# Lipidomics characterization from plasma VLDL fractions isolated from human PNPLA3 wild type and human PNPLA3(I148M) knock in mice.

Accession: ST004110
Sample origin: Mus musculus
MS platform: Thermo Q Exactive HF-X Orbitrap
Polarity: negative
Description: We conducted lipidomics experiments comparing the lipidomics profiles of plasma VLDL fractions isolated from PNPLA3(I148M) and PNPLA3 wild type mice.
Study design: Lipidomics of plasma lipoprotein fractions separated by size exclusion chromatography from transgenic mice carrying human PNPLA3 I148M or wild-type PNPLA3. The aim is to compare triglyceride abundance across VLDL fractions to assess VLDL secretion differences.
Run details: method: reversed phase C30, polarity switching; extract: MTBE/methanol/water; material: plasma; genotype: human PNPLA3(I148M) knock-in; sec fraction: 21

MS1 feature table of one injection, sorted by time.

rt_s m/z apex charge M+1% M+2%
757 788.525 1.2e5 - - -
757 202.918 6.1e4 - - -
757 249.014 5.7e4 - - -
758 339.905 8.9e4 - - -
758 403.093 7.6e4 - - -
759 242.176 1.1e5 - - -
759 285.909 5.4e4 - - -
759 514.894 9.5e4 - - -
760 895.553 9.4e4 - - -
760 638.813 7.0e4 - - -
760 301.524 4.6e4 - - -
761 840.946 7.4e4 - - -
761 384.948 6.9e4 - - -
761 415.925 5.4e4 - - -
762 649.554 1.3e5 1 59 -
763 466.944 6.2e4 - - -
764 397.369 5.5e4 - - -
765 344.091 8.3e4 - - -
766 248.936 1.2e5 - - -
766 353.955 7.7e4 - - -
767 372.114 2.0e5 - - -
767 280.090 9.0e4 - - -
767 429.135 7.9e4 - - -
767 456.899 6.2e4 - - -
767 427.156 6.2e4 - - -
767 314.910 6.1e4 - - -
767 793.630 5.9e4 - - -
768 871.553 1.9e5 - - -
768 224.878 8.1e4 - - -
768 200.919 7.7e4 - - -
768 840.946 6.3e4 - - -
768 939.541 5.8e4 - - -
768 329.159 5.0e4 - - -
769 656.823 1.3e5 - - -
769 301.115 7.9e4 - - -
769 590.898 7.1e4 - - -
769 483.443 6.5e4 - - -
769 492.856 6.0e4 - - -
769 216.118 5.1e4 - - -
770 552.943 1.0e5 - - -
771 938.537 1.4e5 - - -
771 658.820 8.6e4 - - -
771 200.646 7.0e4 - - -
771 413.091 6.4e4 - - -
771 200.641 6.0e4 - - -
771 554.940 5.2e4 - - -
771 200.891 4.8e4 - - -
772 249.964 1.3e5 - - -
772 540.924 1.1e5 - - -
772 652.829 1.1e5 - - -
772 514.921 8.2e4 - - -
772 315.103 7.0e4 - - -
772 427.971 6.9e4 - - -
772 400.109 6.8e4 - - -
772 602.854 6.7e4 - - -
772 313.047 6.4e4 - - -
772 506.872 6.3e4 - - -
772 556.872 5.4e4 - - -
772 327.093 4.9e4 - - -
773 359.108 1.8e5 - - -
773 248.730 1.3e5 - - -
773 317.097 1.1e5 - - -
773 414.125 1.0e5 - - -
773 457.167 8.1e4 - - -
773 303.914 6.9e4 - - -
773 218.078 6.3e4 - - -
773 632.884 6.3e4 - - -
773 542.855 5.2e4 - - -
774 738.510 1.3e5 1 48 -
774 735.583 7.0e4 - - -
774 384.084 5.5e4 - - -
774 230.098 5.5e4 - - -
774 383.119 5.3e4 - - -
774 616.870 7.7e4 - - -
774 325.184 7.4e4 - - -
775 231.049 7.7e4 - - -
775 522.911 5.4e4 - - -
776 638.812 6.5e4 - - -
778 207.931 1.4e5 - - -
778 249.214 7.1e4 - - -
779 312.911 1.9e5 - - -
779 248.937 1.3e5 - - -
779 299.919 9.9e4 - - -
779 304.914 8.0e4 - - -
780 764.526 1.1e5 - - -
780 576.883 8.7e4 - - -
780 314.909 7.4e4 - - -
780 311.169 6.9e4 - - -
782 554.938 5.1e4 - - -
783 735.582 6.7e4 - - -
784 384.948 7.7e4 - - -
784 346.997 5.3e4 - - -
784 301.526 4.7e4 - - -
785 237.076 7.7e4 - - -
785 403.093 7.3e4 - - -
786 249.964 1.5e5 - - -
786 278.111 6.1e4 - - -
786 481.464 5.3e4 - - -
787 230.041 7.1e4 - - -
789 582.909 1.1e5 - - -
789 714.509 9.2e4 - - -
789 339.904 8.8e4 - - -
789 357.227 5.4e4 - - -
789 314.109 5.1e4 - - -
790 618.868 2.2e5 - - -
790 299.098 1.8e5 - - -
790 688.958 1.5e5 - - -
790 640.810 9.7e4 - - -
790 247.795 9.6e4 - - -
790 216.118 7.5e4 - - -
790 554.939 7.0e4 - - -
791 369.103 1.4e5 - - -
791 443.151 1.2e5 - - -
791 427.156 1.1e5 - - -
791 576.882 1.0e5 - - -
791 301.115 9.3e4 - - -
791 245.989 9.0e4 - - -
791 248.826 8.7e4 - - -
791 590.898 8.7e4 - - -
791 358.086 8.2e4 - - -
791 399.150 7.9e4 - - -
791 504.878 7.8e4 - - -
791 571.894 7.8e4 - - -
791 634.881 7.7e4 - - -
791 482.958 1.8e5 - - -
791 538.927 1.4e5 - - -
791 927.563 1.3e5 - - -
791 458.895 1.0e5 - - -
791 772.959 9.6e4 - - -
791 244.107 9.5e4 - - -
791 602.854 9.5e4 - - -
791 548.883 9.2e4 - - -
791 218.078 9.0e4 - - -
791 499.436 8.0e4 - - -
791 357.153 7.5e4 - - -
791 638.814 5.9e4 - - -
792 787.577 1.7e5 1 47 34
792 484.955 1.7e5 - - -
792 514.922 1.4e5 - - -
792 1001.567 1.4e5 - - -
792 455.152 1.4e5 - - -
792 642.807 1.1e5 - - -
792 456.898 1.1e5 - - -
792 508.894 1.0e5 - - -
792 690.955 1.0e5 - - -
792 253.145 9.8e4 - - -
792 494.853 9.5e4 - - -
792 586.838 9.4e4 - - -
792 455.411 8.6e4 - - -
792 795.592 8.6e4 - - -
792 485.162 8.1e4 - - -
792 385.134 7.9e4 - - -
792 472.911 7.3e4 - - -
792 329.158 6.2e4 - - -
792 470.913 5.6e4 - - -
792 508.869 5.5e4 - - -
793 880.618 1.6e5 - - -
793 466.945 1.4e5 2 62 -
793 500.907 1.1e5 - - -
793 290.119 1.1e5 - - -
793 249.963 1.1e5 - - -
793 770.962 1.0e5 - - -
793 588.836 1.0e5 - - -
793 844.948 9.0e4 - - -
793 797.191 7.9e4 - - -
793 540.924 7.6e4 - - -
793 480.961 7.3e4 - - -
793 209.154 7.3e4 - - -
793 505.904 6.2e4 - - -
794 554.874 2.0e5 - - -
794 536.929 1.8e5 - - -
794 536.864 1.6e5 - - -
794 367.135 1.6e5 - - -
794 355.087 1.5e5 - - -
794 472.936 1.3e5 - - -
794 793.631 1.3e5 1 70 -
794 386.130 1.3e5 - - -
794 492.856 1.1e5 - - -
794 486.952 1.1e5 - - -
794 331.113 1.0e5 - - -
794 453.432 9.9e4 - - -
794 249.120 9.1e4 - - -
794 457.167 8.9e4 - - -
794 928.569 8.7e4 - - -
794 995.551 8.4e4 - - -
794 356.979 8.2e4 - - -
794 864.585 7.7e4 - - -
794 397.369 7.3e4 - - -
794 572.822 7.1e4 - - -
794 230.097 6.0e4 - - -
794 632.883 6.0e4 - - -
794 239.129 5.4e4 - - -
795 343.124 2.1e5 - - -
795 813.599 2.0e5 1 75 -
795 550.945 1.3e5 - - -
795 414.125 1.0e5 - - -
795 534.932 8.8e4 - - -
795 341.108 8.5e4 - - -
795 356.144 6.4e4 - - -
795 1069.554 5.8e4 - - -
796 624.859 1.1e5 - - -
796 556.872 9.7e4 - - -
796 1002.574 9.3e4 - - -
796 522.910 8.6e4 - - -
796 738.587 8.4e4 - - -
797 608.846 1.9e5 - - -
797 267.068 1.2e5 - - -
797 490.859 7.3e4 - - -
797 287.069 9.9e4 - - -
797 304.914 8.5e4 - - -
797 357.078 8.1e4 - - -
797 830.583 7.3e4 - - -
797 232.932 5.2e4 - - -
798 350.868 2.1e5 - - -
798 562.874 1.7e5 - - -
798 303.914 1.2e5 - - -
798 735.583 7.5e4 - - -
798 506.873 7.3e4 - - -
799 746.515 1.3e5 - - -
800 224.871 1.4e5 - - -
800 300.082 1.1e5 - - -
801 413.091 8.3e4 - - -
801 315.103 7.2e4 - - -
801 235.919 6.5e4 - - -
801 574.819 5.5e4 - - -
802 344.091 1.0e5 - - -
802 247.984 8.5e4 - - -
802 219.098 8.0e4 - - -
802 701.586 7.7e4 - - -
802 329.158 5.5e4 - - -
804 358.087 6.2e4 - - -
805 249.964 1.3e5 - - -
805 249.117 1.1e5 - - -
805 229.107 5.2e4 - - -
805 208.049 4.7e4 - - -
805 362.941 6.4e4 - - -
806 248.826 9.0e4 - - -
806 481.463 5.7e4 - - -
806 453.431 5.5e4 - - -
807 212.965 4.9e4 - - -
808 514.921 6.3e4 - - -
809 350.867 1.4e5 - - -
809 339.904 8.7e4 - - -
809 576.882 7.9e4 - - -
809 376.068 6.0e4 - - -
810 492.856 6.7e4 - - -
810 329.159 5.0e4 - - -
811 294.954 9.4e4 - - -
812 346.997 7.6e4 - - -
813 708.547 1.2e5 - - -
813 777.541 9.7e4 - - -
813 756.946 8.7e4 - - -
813 315.082 8.4e4 - - -
813 313.047 5.9e4 - - -
813 228.905 5.5e4 - - -
813 634.882 4.7e4 - - -
814 638.813 9.6e4 - - -
814 235.919 7.6e4 - - -
814 534.932 6.2e4 - - -
814 224.873 1.4e5 - - -
814 278.111 9.9e4 - - -
814 472.936 8.0e4 - - -
815 500.907 5.5e4 - - -
816 224.870 1.2e5 - - -
816 245.989 6.5e4 - - -
817 562.874 1.4e5 - - -
817 231.049 8.4e4 - - -
817 225.897 7.1e4 - - -
817 371.901 6.6e4 - - -
817 239.067 6.0e4 - - -
820 352.854 9.6e4 - - -
820 484.955 7.2e4 - - -
820 550.881 6.7e4 - - -
820 466.944 5.8e4 - - -
821 616.870 7.4e4 - - -
821 731.623 7.1e4 - - -
821 590.898 5.3e4 - - -
822 262.990 8.1e4 - - -
822 658.820 5.9e4 - - -
822 586.838 5.6e4 - - -
823 248.827 9.5e4 - - -
823 202.918 7.7e4 - - -
824 249.964 1.2e5 - - -
824 816.576 7.9e4 - - -
824 481.463 5.9e4 - - -
825 239.903 7.7e4 - - -
825 414.985 5.9e4 - - -
827 339.904 7.3e4 - - -
827 230.041 6.3e4 - - -
827 702.508 6.0e4 - - -
827 621.868 4.9e4 - - -
828 376.068 5.1e4 - - -
828 248.831 1.1e5 - - -
830 602.854 6.6e4 - - -
831 758.650 1.2e5 - - -
831 259.936 6.6e4 - - -
832 232.932 9.9e4 - - -
832 825.634 9.8e4 - - -
833 248.730 9.1e4 - - -
834 413.091 7.8e4 - - -
834 731.622 5.2e4 - - -
835 249.964 1.3e5 - - -
835 262.989 8.3e4 - - -
835 701.585 6.5e4 - - -
836 757.647 1.7e5 - - -
836 245.989 5.6e4 - - -
836 358.087 4.6e4 - - -
837 248.937 1.5e5 - - -
838 288.936 5.3e4 - - -
839 550.880 8.5e4 - - -
839 227.028 7.7e4 - - -
839 458.895 6.4e4 - - -
840 466.945 7.2e4 - - -
840 946.581 6.4e4 - - -
840 492.857 5.9e4 - - -
841 399.960 6.4e4 - - -
842 775.598 9.9e4 - - -
843 357.117 7.9e4 - - -
844 280.090 7.4e4 - - -
844 550.945 7.1e4 - - -
844 202.918 6.9e4 - - -
844 212.965 5.4e4 - - -
844 325.956 5.2e4 - - -
845 568.893 1.0e5 - - -
846 624.860 9.2e4 - - -
846 237.076 8.0e4 - - -
847 562.874 1.4e5 - - -
848 872.565 1.7e5 - - -
848 249.964 1.6e5 - - -
848 658.820 7.2e4 - - -
848 457.167 6.6e4 - - -
848 571.894 5.1e4 - - -
849 413.091 8.1e4 - - -
849 427.156 6.3e4 - - -
850 756.946 8.6e4 - - -
850 301.115 6.8e4 - - -
850 262.990 6.5e4 - - -
850 576.883 6.0e4 - - -
851 299.919 9.5e4 - - -
851 278.111 9.3e4 - - -
851 253.145 9.1e4 - - -
851 814.602 8.4e4 - - -
851 731.624 7.6e4 - - -
851 873.568 7.0e4 - - -
851 331.113 8.1e4 - - -
851 508.894 7.5e4 - - -
852 248.827 1.1e5 - - -
854 312.911 1.3e5 - - -
854 726.645 9.8e4 - - -
854 247.795 9.7e4 - - -
855 831.597 9.1e4 - - -
856 790.541 1.7e5 1 51 -
856 602.854 6.4e4 - - -
857 248.730 1.2e5 - - -
857 301.525 6.4e4 - - -
857 590.898 6.0e4 - - -
857 582.882 5.8e4 - - -
858 231.110 6.5e4 - - -
858 658.819 6.3e4 - - -
858 235.919 8.0e4 - - -
858 466.945 6.0e4 - - -
859 243.060 9.6e4 - - -
859 762.602 7.8e4 - - -
859 534.932 7.5e4 - - -
859 259.936 7.3e4 - - -
860 550.945 9.9e4 - - -
860 315.082 8.5e4 - - -
860 576.883 6.4e4 - - -
861 285.909 8.0e4 - - -
861 458.894 7.2e4 - - -
861 634.881 5.2e4 - - -
863 719.588 9.5e4 - - -
863 923.583 8.9e4 - - -
863 230.041 7.5e4 - - -
863 495.479 6.8e4 - - -
864 339.905 8.3e4 - - -
864 216.118 6.5e4 - - -
864 758.944 5.4e4 - - -
865 411.385 1.0e5 - - -
865 218.078 7.3e4 - - -
866 922.581 1.2e5 - - -
866 507.208 9.6e4 - - -
866 383.119 5.5e4 - - -
866 590.899 5.3e4 - - -
866 550.880 9.7e4 - - -
866 770.962 8.5e4 - - -
866 642.808 7.3e4 - - -
866 690.956 6.7e4 - - -
867 224.868 1.3e5 - - -
867 610.843 8.6e4 - - -
867 300.082 8.5e4 - - -
867 231.110 6.1e4 - - -
867 576.884 6.1e4 - - -
868 362.941 9.4e4 - - -
868 325.184 8.0e4 - - -
869 581.528 8.2e4 - - -
869 228.905 6.0e4 - - -
870 1017.838 2.2e5 - - -
870 1019.840 1.2e5 - - -
871 357.064 1.3e5 - - -
